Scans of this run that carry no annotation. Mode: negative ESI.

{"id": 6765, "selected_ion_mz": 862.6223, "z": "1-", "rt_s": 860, "peak_mz": [91.987, 173.190, 188.942, 213.014, 271.145, 297.994, 541.905], "I": [508, 493, 531, 999, 629, 565, 538]}

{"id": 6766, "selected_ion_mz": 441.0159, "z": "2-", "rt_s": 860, "peak_mz": [60.832, 60.835, 96.959, 97.666, 204.120, 215.664, 236.078, 302.237, 441.017], "I": [117, 71, 97, 55, 60, 423, 69, 73, 999]}

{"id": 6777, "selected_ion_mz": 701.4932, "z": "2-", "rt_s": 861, "peak_mz": [152.995, 217.944, 217.966, 255.233, 256.237, 278.491, 281.214, 281.249, 282.254, 391.227], "I": [193, 121, 52, 879, 86, 64, 60, 999, 116, 135]}

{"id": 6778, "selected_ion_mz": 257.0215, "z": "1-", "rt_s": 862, "peak_mz": [67.945, 210.950, 213.014, 216.989, 217.930, 219.846, 221.843, 228.990, 236.996, 257.022], "I": [110, 103, 999, 468, 248, 127, 375, 141, 259, 666]}

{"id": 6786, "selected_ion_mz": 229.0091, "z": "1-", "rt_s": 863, "peak_mz": [229.009], "I": [999]}

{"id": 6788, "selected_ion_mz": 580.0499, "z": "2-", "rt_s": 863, "peak_mz": [51.002, 60.031, 60.729, 73.043, 88.061, 217.046, 367.033, 378.694, 580.049], "I": [47, 42, 68, 47, 55, 161, 81, 56, 999]}

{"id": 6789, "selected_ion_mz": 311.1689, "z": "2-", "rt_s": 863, "peak_mz": [57.937, 60.717, 76.336, 85.175, 183.012, 217.212, 262.832, 265.544, 290.984, 311.169], "I": [21, 22, 22, 22, 99, 77, 23, 22, 140, 999]}

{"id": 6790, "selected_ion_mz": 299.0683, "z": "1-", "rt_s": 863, "peak_mz": [213.015, 217.196, 217.220, 238.993, 257.021, 259.000, 278.983, 299.069], "I": [84, 151, 94, 93, 999, 120, 718, 486]}

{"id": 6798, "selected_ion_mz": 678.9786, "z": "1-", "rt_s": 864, "peak_mz": [61.012, 61.078, 139.145, 166.992, 314.986, 336.981, 585.114, 678.980], "I": [146, 67, 77, 999, 167, 69, 77, 178]}

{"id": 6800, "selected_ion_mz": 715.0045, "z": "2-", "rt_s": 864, "peak_mz": [120.289, 152.995, 250.534, 255.233, 279.234, 281.248, 282.253, 283.185, 307.262, 391.228], "I": [91, 186, 86, 714, 113, 999, 202, 89, 196, 113]}

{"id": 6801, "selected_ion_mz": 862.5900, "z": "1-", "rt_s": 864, "peak_mz": [61.007, 61.010, 126.859, 180.002, 231.054, 301.844, 302.189, 629.411, 776.445], "I": [999, 437, 370, 509, 407, 466, 765, 440, 462]}

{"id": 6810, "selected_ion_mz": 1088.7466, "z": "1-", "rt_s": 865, "peak_mz": [101.071, 143.118, 155.082, 186.124, 197.129, 256.204, 466.657, 850.146, 1088.742], "I": [434, 500, 387, 304, 999, 380, 259, 307, 502]}

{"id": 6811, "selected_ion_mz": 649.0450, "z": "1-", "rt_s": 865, "peak_mz": [61.012, 86.091, 132.046, 132.851, 302.182, 362.148, 435.025, 649.045], "I": [184, 129, 126, 130, 250, 121, 194, 999]}

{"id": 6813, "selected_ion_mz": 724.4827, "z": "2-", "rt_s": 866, "peak_mz": [120.570, 152.995, 168.332, 228.129, 279.233, 280.236, 281.247, 302.234, 514.412, 1329.129], "I": [80, 118, 79, 81, 999, 256, 113, 148, 76, 80]}

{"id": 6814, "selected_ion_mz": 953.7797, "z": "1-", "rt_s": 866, "peak_mz": [85.032, 154.963, 177.883, 196.927, 246.982, 417.487, 770.636], "I": [999, 889, 822, 812, 818, 919, 831]}

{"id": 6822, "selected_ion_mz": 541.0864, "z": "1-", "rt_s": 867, "peak_mz": [61.011, 76.061, 81.084, 195.024, 212.992, 213.014, 257.004, 497.018, 497.096], "I": [71, 32, 31, 105, 57, 864, 91, 70, 999]}

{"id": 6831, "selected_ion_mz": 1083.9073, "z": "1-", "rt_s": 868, "peak_mz": [78.958, 130.054, 147.584, 216.657, 1046.571], "I": [297, 225, 241, 999, 297]}

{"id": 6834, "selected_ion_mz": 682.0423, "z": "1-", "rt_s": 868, "peak_mz": [60.978, 61.013, 74.068, 213.016, 453.033, 460.702, 516.452, 532.382, 536.109, 682.039], "I": [248, 513, 208, 540, 999, 209, 226, 234, 209, 542]}

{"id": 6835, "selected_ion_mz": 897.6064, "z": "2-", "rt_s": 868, "peak_mz": [146.458, 160.893, 199.171, 227.201, 229.849, 607.460, 673.027, 679.902, 941.121, 1120.029], "I": [277, 266, 350, 999, 284, 312, 318, 332, 298, 353]}

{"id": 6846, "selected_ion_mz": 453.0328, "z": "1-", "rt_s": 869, "peak_mz": [61.007, 83.106, 143.010, 178.063, 213.014, 219.011, 243.804, 302.191, 412.980, 453.034], "I": [190, 65, 207, 86, 582, 68, 69, 114, 78, 999]}

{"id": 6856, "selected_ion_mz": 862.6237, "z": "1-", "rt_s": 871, "peak_mz": [61.009, 61.012, 169.042, 213.014, 291.751, 338.737, 617.069], "I": [999, 642, 503, 875, 609, 611, 644]}

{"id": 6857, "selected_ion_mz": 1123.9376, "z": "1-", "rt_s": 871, "peak_mz": [78.958, 168.042, 178.844, 283.265, 376.455, 649.601, 779.646, 883.972], "I": [999, 884, 238, 926, 236, 194, 313, 212]}

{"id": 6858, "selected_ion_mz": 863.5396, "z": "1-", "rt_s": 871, "peak_mz": [61.014, 94.093, 97.108, 206.022, 213.014, 300.801, 435.021, 713.107], "I": [999, 403, 409, 492, 877, 508, 563, 679]}

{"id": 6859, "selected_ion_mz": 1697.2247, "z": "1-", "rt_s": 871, "peak_mz": [252.039, 447.409, 713.230, 713.356, 798.412, 1253.358], "I": [604, 545, 999, 707, 514, 619]}

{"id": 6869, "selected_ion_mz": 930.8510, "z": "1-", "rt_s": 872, "peak_mz": [69.914, 166.905, 189.931, 255.233, 332.195, 398.843, 423.728, 563.467, 704.785], "I": [229, 280, 300, 999, 306, 250, 256, 308, 399]}

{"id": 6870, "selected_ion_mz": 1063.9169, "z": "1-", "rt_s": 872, "peak_mz": [78.958, 99.113, 168.043, 281.251, 283.265, 302.186, 322.697, 779.639, 816.814, 868.757], "I": [999, 144, 514, 219, 659, 196, 155, 352, 150, 150]}

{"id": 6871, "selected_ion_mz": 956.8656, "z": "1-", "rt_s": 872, "peak_mz": [107.877, 146.855, 281.250, 302.238, 370.010, 663.235, 682.446], "I": [444, 453, 747, 999, 562, 489, 429]}

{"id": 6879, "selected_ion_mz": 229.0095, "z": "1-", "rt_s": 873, "peak_mz": [229.009], "I": [999]}

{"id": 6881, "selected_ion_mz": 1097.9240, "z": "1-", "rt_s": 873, "peak_mz": [78.958, 168.043, 254.996, 255.234, 283.266, 302.240, 356.943, 712.703, 753.629, 1037.912], "I": [999, 813, 187, 551, 722, 594, 185, 302, 369, 344]}

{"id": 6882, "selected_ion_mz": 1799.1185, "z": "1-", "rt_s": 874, "peak_mz": [154.029, 170.854, 216.504, 400.783, 1228.812, 1799.101], "I": [207, 230, 999, 225, 270, 292]}

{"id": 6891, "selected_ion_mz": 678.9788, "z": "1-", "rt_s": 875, "peak_mz": [61.009, 88.881, 166.992, 173.939, 243.283, 294.065, 314.986, 678.978], "I": [105, 47, 999, 52, 47, 50, 184, 100]}

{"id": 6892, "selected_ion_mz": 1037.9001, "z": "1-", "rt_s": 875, "peak_mz": [78.958, 168.042, 255.233, 283.264, 302.190, 377.762, 753.622, 781.656, 885.426, 1037.898], "I": [999, 712, 310, 816, 183, 91, 369, 143, 122, 138]}

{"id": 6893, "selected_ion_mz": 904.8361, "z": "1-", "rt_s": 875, "peak_mz": [78.958, 255.234, 399.142, 743.193], "I": [496, 999, 579, 538]}

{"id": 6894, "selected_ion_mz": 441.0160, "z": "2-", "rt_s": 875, "peak_mz": [61.009, 61.012, 67.907, 72.417, 81.349, 82.270, 96.959, 231.518, 302.191, 441.017], "I": [94, 66, 59, 67, 62, 59, 169, 59, 168, 999]}

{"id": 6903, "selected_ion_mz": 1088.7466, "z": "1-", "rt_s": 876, "peak_mz": [78.958, 143.118, 155.082, 168.042, 186.124, 197.129, 283.263, 335.664, 893.622, 1088.742], "I": [631, 414, 635, 310, 425, 999, 385, 260, 271, 577]}

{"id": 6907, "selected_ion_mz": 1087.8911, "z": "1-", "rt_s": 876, "peak_mz": [78.958, 202.904, 412.194, 705.432], "I": [901, 708, 695, 999]}

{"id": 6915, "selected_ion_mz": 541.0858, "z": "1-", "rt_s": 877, "peak_mz": [61.010, 61.013, 65.975, 182.130, 195.024, 213.014, 213.037, 231.025, 330.675, 497.096], "I": [54, 33, 32, 36, 123, 738, 36, 49, 33, 999]}

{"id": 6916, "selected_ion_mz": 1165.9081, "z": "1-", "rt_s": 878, "peak_mz": [121.097, 137.907, 302.238, 929.290], "I": [565, 636, 999, 617]}

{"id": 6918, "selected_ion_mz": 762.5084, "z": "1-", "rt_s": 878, "peak_mz": [61.006, 61.009, 101.998, 108.061, 143.147, 151.900, 302.239, 439.724, 487.334, 624.407], "I": [657, 971, 422, 488, 477, 446, 999, 508, 680, 537]}

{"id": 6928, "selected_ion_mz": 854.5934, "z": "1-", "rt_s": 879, "peak_mz": [61.009, 71.012, 467.325, 807.870, 844.403], "I": [999, 447, 472, 452, 521]}

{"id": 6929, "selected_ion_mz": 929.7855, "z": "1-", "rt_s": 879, "peak_mz": [108.866, 137.695, 144.361, 146.567, 302.192, 373.509], "I": [413, 483, 428, 457, 999, 459]}

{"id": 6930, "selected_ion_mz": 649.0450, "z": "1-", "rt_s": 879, "peak_mz": [61.012, 61.015, 77.089, 116.000, 302.188, 326.674, 427.501, 435.025, 448.116, 649.045], "I": [105, 223, 111, 108, 196, 123, 110, 271, 136, 999]}

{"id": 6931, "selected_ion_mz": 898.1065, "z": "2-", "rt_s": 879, "peak_mz": [142.206, 227.201, 302.236, 670.403, 679.405, 679.903, 703.147, 783.999, 1552.842, 1784.972], "I": [290, 999, 462, 342, 456, 322, 368, 396, 325, 287]}

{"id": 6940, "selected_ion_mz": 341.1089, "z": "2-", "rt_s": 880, "peak_mz": [59.013, 71.013, 89.023, 101.023, 113.023, 119.034, 179.055, 300.991, 302.192, 341.108], "I": [490, 295, 999, 212, 209, 315, 153, 139, 73, 83]}

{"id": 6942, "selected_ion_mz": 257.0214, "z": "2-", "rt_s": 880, "peak_mz": [56.133, 60.845, 89.493, 213.013, 215.578, 216.989, 221.842, 228.988, 236.997, 259.197], "I": [92, 172, 93, 999, 430, 542, 213, 150, 318, 103]}

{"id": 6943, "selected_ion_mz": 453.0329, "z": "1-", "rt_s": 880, "peak_mz": [118.035, 121.914, 143.011, 198.147, 213.014, 302.189, 304.949, 453.035], "I": [90, 96, 256, 81, 556, 125, 88, 999]}

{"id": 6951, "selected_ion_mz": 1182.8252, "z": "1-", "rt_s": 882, "peak_mz": [148.847, 232.822, 258.860, 259.030, 363.388, 376.214, 560.176, 594.444, 703.640], "I": [881, 842, 813, 721, 786, 999, 949, 893, 868]}

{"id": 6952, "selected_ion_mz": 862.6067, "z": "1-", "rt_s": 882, "peak_mz": [61.007, 212.903, 213.014, 695.591], "I": [999, 441, 507, 430]}

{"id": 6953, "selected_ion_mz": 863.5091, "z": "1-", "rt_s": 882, "peak_mz": [61.008, 112.844, 115.127, 128.041, 213.014, 316.681, 622.967], "I": [832, 453, 523, 449, 999, 581, 473]}

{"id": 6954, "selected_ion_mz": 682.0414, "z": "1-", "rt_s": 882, "peak_mz": [60.887, 96.963, 143.011, 201.196, 213.014, 297.987, 400.299, 453.032, 547.668, 682.040], "I": [445, 243, 267, 237, 458, 280, 259, 999, 248, 454]}

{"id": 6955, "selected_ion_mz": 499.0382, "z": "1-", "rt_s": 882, "peak_mz": [53.060, 58.997, 60.885, 67.932, 89.951, 151.898, 369.670, 453.033, 462.462], "I": [196, 189, 191, 170, 171, 182, 196, 999, 186]}

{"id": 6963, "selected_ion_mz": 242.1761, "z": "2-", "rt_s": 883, "peak_mz": [60.962, 79.758, 181.159, 198.185, 202.992, 214.937, 223.000, 224.165, 225.149, 242.176], "I": [23, 13, 274, 24, 18, 101, 14, 79, 480, 999]}

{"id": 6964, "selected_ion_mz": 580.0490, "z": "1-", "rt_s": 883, "peak_mz": [60.960, 61.009, 181.904, 214.926, 214.960, 302.236, 367.035, 417.997, 499.269, 580.048], "I": [48, 63, 50, 242, 68, 103, 59, 52, 50, 999]}

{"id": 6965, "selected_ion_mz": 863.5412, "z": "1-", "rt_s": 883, "peak_mz": [61.009, 65.905, 80.108, 102.088, 185.933, 208.876, 213.014, 213.786, 302.243, 579.365], "I": [577, 462, 408, 435, 461, 479, 999, 476, 923, 498]}

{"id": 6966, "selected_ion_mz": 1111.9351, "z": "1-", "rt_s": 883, "peak_mz": [78.958, 189.958, 283.265, 387.799, 890.723], "I": [393, 434, 999, 452, 596]}

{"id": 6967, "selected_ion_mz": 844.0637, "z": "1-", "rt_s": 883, "peak_mz": [61.005, 124.989, 180.030, 302.241, 323.688, 397.828], "I": [999, 461, 446, 906, 610, 499]}

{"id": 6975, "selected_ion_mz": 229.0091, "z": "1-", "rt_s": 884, "peak_mz": [229.009], "I": [999]}

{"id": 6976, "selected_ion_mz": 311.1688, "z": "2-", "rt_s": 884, "peak_mz": [61.013, 124.948, 159.291, 183.012, 184.019, 240.988, 250.993, 271.000, 290.984, 311.169], "I": [30, 14, 13, 75, 18, 14, 20, 21, 110, 999]}

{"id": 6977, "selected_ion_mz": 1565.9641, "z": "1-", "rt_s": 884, "peak_mz": [217.201, 217.225, 358.791, 584.916, 1078.740, 1154.706, 1523.239], "I": [999, 931, 473, 457, 631, 511, 559]}

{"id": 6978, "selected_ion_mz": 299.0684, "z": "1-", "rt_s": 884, "peak_mz": [61.016, 110.995, 173.821, 213.014, 232.984, 253.252, 257.021, 258.999, 278.984, 299.068], "I": [112, 56, 59, 103, 71, 69, 999, 84, 556, 385]}

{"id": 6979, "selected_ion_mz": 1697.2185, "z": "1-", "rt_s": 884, "peak_mz": [206.702, 221.802, 302.189, 321.909, 356.576, 713.016, 721.364, 1609.016], "I": [237, 253, 999, 259, 255, 476, 282, 342]}

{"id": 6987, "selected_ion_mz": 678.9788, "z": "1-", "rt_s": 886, "peak_mz": [57.027, 64.969, 166.992, 302.241, 309.966, 314.986, 678.981], "I": [59, 44, 999, 52, 51, 175, 95]}

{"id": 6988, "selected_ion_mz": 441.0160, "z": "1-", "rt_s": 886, "peak_mz": [60.040, 61.013, 66.895, 96.959, 119.070, 146.877, 400.991, 441.016], "I": [45, 88, 58, 113, 59, 61, 70, 999]}

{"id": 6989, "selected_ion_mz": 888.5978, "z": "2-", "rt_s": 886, "peak_mz": [227.201, 312.018, 323.515, 436.384, 652.385, 709.498, 888.590, 898.593, 1362.909, 1758.057], "I": [999, 161, 153, 159, 288, 235, 327, 180, 164, 173]}

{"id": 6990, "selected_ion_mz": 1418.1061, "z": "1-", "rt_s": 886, "peak_mz": [302.235, 450.843, 453.411, 467.866, 537.098], "I": [999, 579, 534, 545, 536]}

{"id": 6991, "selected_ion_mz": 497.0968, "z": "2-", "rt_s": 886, "peak_mz": [60.883, 66.858, 150.504, 195.024, 213.014, 215.284, 215.310, 278.789, 327.529, 497.094], "I": [92, 70, 57, 111, 999, 227, 247, 63, 65, 618]}

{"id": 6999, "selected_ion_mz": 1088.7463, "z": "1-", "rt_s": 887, "peak_mz": [83.120, 143.118, 155.082, 186.123, 197.130, 505.713, 709.533, 756.350, 893.624, 1088.736], "I": [237, 414, 478, 318, 999, 240, 457, 254, 332, 408]}

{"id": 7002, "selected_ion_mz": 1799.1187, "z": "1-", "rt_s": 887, "peak_mz": [125.358, 198.872, 216.490, 318.934, 848.709, 985.359, 992.053], "I": [318, 324, 999, 330, 379, 438, 352]}

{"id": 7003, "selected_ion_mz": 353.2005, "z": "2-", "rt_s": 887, "peak_mz": [58.958, 62.026, 65.660, 96.959, 102.216, 216.497, 266.987, 276.156, 302.195, 353.200], "I": [40, 42, 39, 386, 42, 150, 64, 43, 58, 999]}

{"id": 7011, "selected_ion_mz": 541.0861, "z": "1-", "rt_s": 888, "peak_mz": [61.007, 61.010, 195.023, 199.847, 213.014, 231.026, 257.004, 326.990, 497.096, 498.231], "I": [32, 64, 92, 30, 745, 35, 67, 33, 999, 34]}

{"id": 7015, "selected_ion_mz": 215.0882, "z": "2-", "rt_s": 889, "peak_mz": [55.787, 56.814, 60.655, 125.872, 128.995, 157.863, 166.992, 194.987, 195.006, 218.935], "I": [168, 160, 212, 346, 307, 235, 660, 999, 315, 303]}

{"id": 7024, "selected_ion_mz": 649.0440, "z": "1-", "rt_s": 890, "peak_mz": [61.007, 132.175, 154.081, 276.831, 435.021, 649.044], "I": [221, 126, 113, 133, 260, 999]}

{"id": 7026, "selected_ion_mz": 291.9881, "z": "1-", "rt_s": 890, "peak_mz": [77.964, 217.234, 228.025, 291.987], "I": [38, 58, 999, 896]}

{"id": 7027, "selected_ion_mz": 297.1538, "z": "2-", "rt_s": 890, "peak_mz": [60.718, 182.032, 183.013, 217.233, 228.989, 248.996, 256.024, 256.984, 276.990, 297.153], "I": [20, 19, 88, 69, 49, 23, 29, 68, 72, 999]}

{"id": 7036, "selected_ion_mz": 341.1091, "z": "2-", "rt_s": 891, "peak_mz": [59.013, 71.013, 89.023, 101.023, 113.023, 119.034, 179.056, 252.989, 300.991, 341.110], "I": [618, 325, 999, 274, 233, 292, 201, 112, 178, 132]}

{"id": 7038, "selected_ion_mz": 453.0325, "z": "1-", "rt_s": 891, "peak_mz": [61.008, 92.995, 143.010, 213.014, 321.798, 323.806, 412.986, 453.035], "I": [156, 90, 253, 603, 96, 87, 78, 999]}

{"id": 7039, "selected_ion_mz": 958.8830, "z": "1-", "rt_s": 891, "peak_mz": [72.077, 79.923, 114.131, 115.949, 173.209, 283.265, 323.903], "I": [787, 723, 800, 767, 723, 999, 783]}

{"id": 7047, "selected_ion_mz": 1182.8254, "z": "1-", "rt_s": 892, "peak_mz": [143.118, 171.025, 197.129, 216.036, 216.062, 270.716, 396.335, 452.135, 987.696, 1182.819], "I": [346, 259, 378, 999, 429, 260, 275, 280, 389, 589]}

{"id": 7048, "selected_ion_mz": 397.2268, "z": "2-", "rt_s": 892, "peak_mz": [54.636, 57.205, 62.782, 96.959, 216.042, 216.890, 298.465, 356.989, 376.991, 397.226], "I": [92, 78, 90, 484, 179, 85, 87, 104, 79, 999]}

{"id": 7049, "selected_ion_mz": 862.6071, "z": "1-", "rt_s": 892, "peak_mz": [61.010, 94.939, 112.011, 149.944, 262.907, 643.822], "I": [999, 393, 392, 419, 367, 446]}

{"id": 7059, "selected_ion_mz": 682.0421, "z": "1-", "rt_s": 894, "peak_mz": [61.006, 61.009, 143.011, 213.016, 281.162, 328.662, 453.035, 682.040], "I": [403, 498, 291, 608, 234, 264, 999, 466]}

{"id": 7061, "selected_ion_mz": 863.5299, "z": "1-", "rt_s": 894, "peak_mz": [60.887, 94.919, 157.943, 213.014, 219.150, 731.493], "I": [836, 547, 492, 999, 572, 567]}

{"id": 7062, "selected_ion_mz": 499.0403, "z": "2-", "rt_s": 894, "peak_mz": [54.511, 61.007, 61.010, 91.370, 94.741, 127.336, 183.737, 216.735, 302.190, 453.035], "I": [139, 154, 189, 149, 150, 145, 167, 141, 340, 999]}

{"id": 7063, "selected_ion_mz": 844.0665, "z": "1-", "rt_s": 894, "peak_mz": [59.063, 61.004, 83.913, 164.179, 299.182, 332.919, 449.221, 772.768], "I": [411, 999, 494, 382, 464, 501, 412, 529]}

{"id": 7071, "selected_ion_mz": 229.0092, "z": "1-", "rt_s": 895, "peak_mz": [229.009], "I": [999]}

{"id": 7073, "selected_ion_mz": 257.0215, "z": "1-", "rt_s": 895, "peak_mz": [61.014, 74.024, 147.811, 162.888, 190.992, 213.014, 216.989, 221.843, 228.988, 236.997], "I": [229, 97, 98, 106, 120, 999, 405, 114, 134, 283]}

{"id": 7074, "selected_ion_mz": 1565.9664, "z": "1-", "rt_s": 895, "peak_mz": [205.828, 232.525, 483.883, 703.368, 1158.991], "I": [862, 864, 855, 999, 963]}

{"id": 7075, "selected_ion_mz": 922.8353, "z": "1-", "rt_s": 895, "peak_mz": [291.769, 495.758, 703.289, 731.533], "I": [822, 776, 952, 999]}

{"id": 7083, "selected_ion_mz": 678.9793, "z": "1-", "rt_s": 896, "peak_mz": [61.014, 117.109, 166.992, 167.995, 314.987, 363.370, 497.422, 678.979], "I": [93, 38, 999, 52, 147, 50, 46, 174]}

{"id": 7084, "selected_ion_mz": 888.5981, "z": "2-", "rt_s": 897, "peak_mz": [157.585, 172.897, 215.668, 227.201, 540.267, 652.387], "I": [166, 188, 999, 954, 182, 203]}

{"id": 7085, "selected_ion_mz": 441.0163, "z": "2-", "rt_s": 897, "peak_mz": [60.737, 88.783, 96.959, 116.103, 142.919, 216.886, 248.502, 335.869, 441.017], "I": [113, 55, 226, 46, 53, 185, 52, 66, 999]}

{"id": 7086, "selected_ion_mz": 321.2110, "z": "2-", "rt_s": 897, "peak_mz": [61.006, 61.009, 80.793, 96.959, 252.986, 254.986, 260.997, 280.984, 300.990, 321.211], "I": [59, 33, 28, 462, 33, 77, 46, 71, 117, 999]}

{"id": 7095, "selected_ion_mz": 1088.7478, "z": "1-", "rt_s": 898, "peak_mz": [116.864, 143.118, 155.081, 169.098, 186.124, 197.129, 238.235, 256.203, 674.942, 713.472], "I": [219, 461, 414, 261, 292, 999, 228, 478, 217, 400]}

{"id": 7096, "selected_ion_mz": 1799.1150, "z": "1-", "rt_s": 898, "peak_mz": [155.414, 185.703, 302.233, 800.265], "I": [434, 424, 999, 456]}

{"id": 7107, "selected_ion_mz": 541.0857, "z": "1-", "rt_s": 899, "peak_mz": [187.059, 195.023, 213.014, 218.264, 231.027, 257.006, 262.992, 450.537, 497.096, 497.179], "I": [34, 104, 752, 89, 36, 49, 31, 37, 999, 54]}

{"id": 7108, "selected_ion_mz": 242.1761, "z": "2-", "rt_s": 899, "peak_mz": [60.654, 181.159, 198.187, 202.992, 218.949, 222.979, 223.001, 224.165, 225.150, 242.176], "I": [20, 301, 27, 27, 32, 30, 34, 70, 470, 999]}

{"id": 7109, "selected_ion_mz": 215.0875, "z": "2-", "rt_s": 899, "peak_mz": [61.013, 93.410, 116.995, 125.872, 128.995, 157.861, 166.992, 194.987, 195.006, 197.119], "I": [289, 180, 199, 493, 320, 181, 642, 999, 248, 179]}

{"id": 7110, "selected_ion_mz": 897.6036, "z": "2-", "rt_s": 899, "peak_mz": [124.859, 199.169, 218.936, 227.202, 241.806, 393.949, 431.235], "I": [318, 312, 841, 999, 287, 383, 303]}

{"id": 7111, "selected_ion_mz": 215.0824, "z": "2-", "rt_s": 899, "peak_mz": [60.656, 116.995, 125.872, 128.995, 157.862, 166.992, 194.987, 195.007, 197.117, 218.920], "I": [176, 182, 422, 218, 196, 498, 999, 321, 315, 334]}

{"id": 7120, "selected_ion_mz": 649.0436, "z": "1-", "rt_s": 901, "peak_mz": [67.892, 80.078, 212.953, 217.223, 233.085, 378.995, 435.023, 480.982, 490.080, 649.046], "I": [121, 109, 114, 265, 107, 145, 275, 140, 113, 999]}

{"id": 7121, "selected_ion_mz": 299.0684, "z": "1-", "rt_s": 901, "peak_mz": [61.006, 61.009, 92.994, 232.983, 238.993, 250.992, 257.021, 258.999, 278.985, 299.068], "I": [65, 67, 58, 91, 98, 58, 999, 98, 604, 516]}

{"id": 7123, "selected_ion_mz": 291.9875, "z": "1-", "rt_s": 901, "peak_mz": [51.504, 62.887, 164.611, 217.314, 228.025, 291.987], "I": [25, 23, 27, 120, 999, 961]}

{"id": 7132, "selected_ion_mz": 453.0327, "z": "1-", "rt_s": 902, "peak_mz": [112.985, 143.011, 202.121, 213.014, 252.243, 252.953, 453.035], "I": [75, 236, 61, 436, 72, 64, 999]}

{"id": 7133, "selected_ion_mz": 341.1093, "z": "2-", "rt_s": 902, "peak_mz": [59.013, 71.013, 89.023, 101.023, 113.023, 119.034, 179.055, 254.986, 300.990, 341.107], "I": [586, 447, 999, 306, 239, 363, 187, 86, 186, 120]}

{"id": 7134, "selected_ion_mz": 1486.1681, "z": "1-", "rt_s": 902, "peak_mz": [112.908, 153.148, 184.158, 227.764, 1220.221], "I": [675, 802, 818, 764, 999]}

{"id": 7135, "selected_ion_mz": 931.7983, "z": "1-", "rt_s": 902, "peak_mz": [72.997, 321.625, 642.721], "I": [999, 907, 848]}

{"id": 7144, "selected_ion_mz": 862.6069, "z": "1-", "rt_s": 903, "peak_mz": [61.005, 213.014, 303.161, 432.108, 500.073], "I": [999, 514, 446, 485, 431]}

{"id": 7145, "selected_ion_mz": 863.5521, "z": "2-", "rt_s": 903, "peak_mz": [60.964, 105.553, 164.324, 213.014, 214.924, 214.950, 398.655, 525.558, 567.901, 873.450], "I": [316, 205, 216, 542, 699, 999, 201, 239, 227, 205]}

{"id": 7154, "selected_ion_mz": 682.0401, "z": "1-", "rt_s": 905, "peak_mz": [60.886, 65.033, 143.009, 213.014, 453.034, 682.038], "I": [503, 267, 302, 486, 999, 519]}

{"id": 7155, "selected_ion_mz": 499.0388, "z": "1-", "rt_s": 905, "peak_mz": [53.959, 213.013, 215.262, 302.194, 453.034], "I": [192, 347, 204, 469, 999]}

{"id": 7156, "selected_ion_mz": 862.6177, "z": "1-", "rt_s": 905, "peak_mz": [213.013, 216.032, 216.058, 302.228, 335.880, 578.407], "I": [456, 999, 777, 476, 347, 331]}

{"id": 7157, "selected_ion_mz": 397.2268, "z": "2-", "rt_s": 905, "peak_mz": [54.731, 60.750, 65.713, 74.614, 96.959, 216.691, 248.734, 298.161, 376.985, 397.226], "I": [112, 154, 108, 97, 453, 472, 106, 100, 217, 999]}

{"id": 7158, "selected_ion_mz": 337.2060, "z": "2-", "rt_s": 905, "peak_mz": [50.626, 96.959, 132.978, 216.688, 266.986, 268.984, 276.989, 296.996, 316.980, 337.206], "I": [46, 327, 73, 193, 91, 74, 89, 61, 283, 999]}

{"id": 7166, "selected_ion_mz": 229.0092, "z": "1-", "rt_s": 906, "peak_mz": [229.009], "I": [999]}

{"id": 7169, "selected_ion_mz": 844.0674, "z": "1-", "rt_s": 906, "peak_mz": [218.826, 218.847, 333.731, 635.078], "I": [473, 999, 505, 432]}

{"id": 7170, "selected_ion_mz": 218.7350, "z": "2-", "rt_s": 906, "peak_mz": [54.458, 56.860, 60.656, 111.373, 132.990, 170.987, 178.993, 190.992, 198.982, 198.998], "I": [171, 182, 207, 169, 365, 526, 577, 539, 999, 766]}

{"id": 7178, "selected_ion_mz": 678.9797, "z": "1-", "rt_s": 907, "peak_mz": [61.013, 166.992, 314.987, 501.499, 678.980], "I": [56, 999, 183, 39, 157]}

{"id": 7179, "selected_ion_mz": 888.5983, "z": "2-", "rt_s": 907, "peak_mz": [141.228, 222.526, 227.201, 407.733, 755.971, 1721.721], "I": [180, 222, 999, 224, 213, 268]}

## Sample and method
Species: Mus musculus
MS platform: Thermo Q Exactive HF-X Orbitrap
Material: liver
Genotype: p53 K316P mutant
Method: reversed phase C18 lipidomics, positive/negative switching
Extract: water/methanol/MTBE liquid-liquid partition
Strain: C57BL/6J
Sample: experimental factor(s): p53 K316P m/m
Project: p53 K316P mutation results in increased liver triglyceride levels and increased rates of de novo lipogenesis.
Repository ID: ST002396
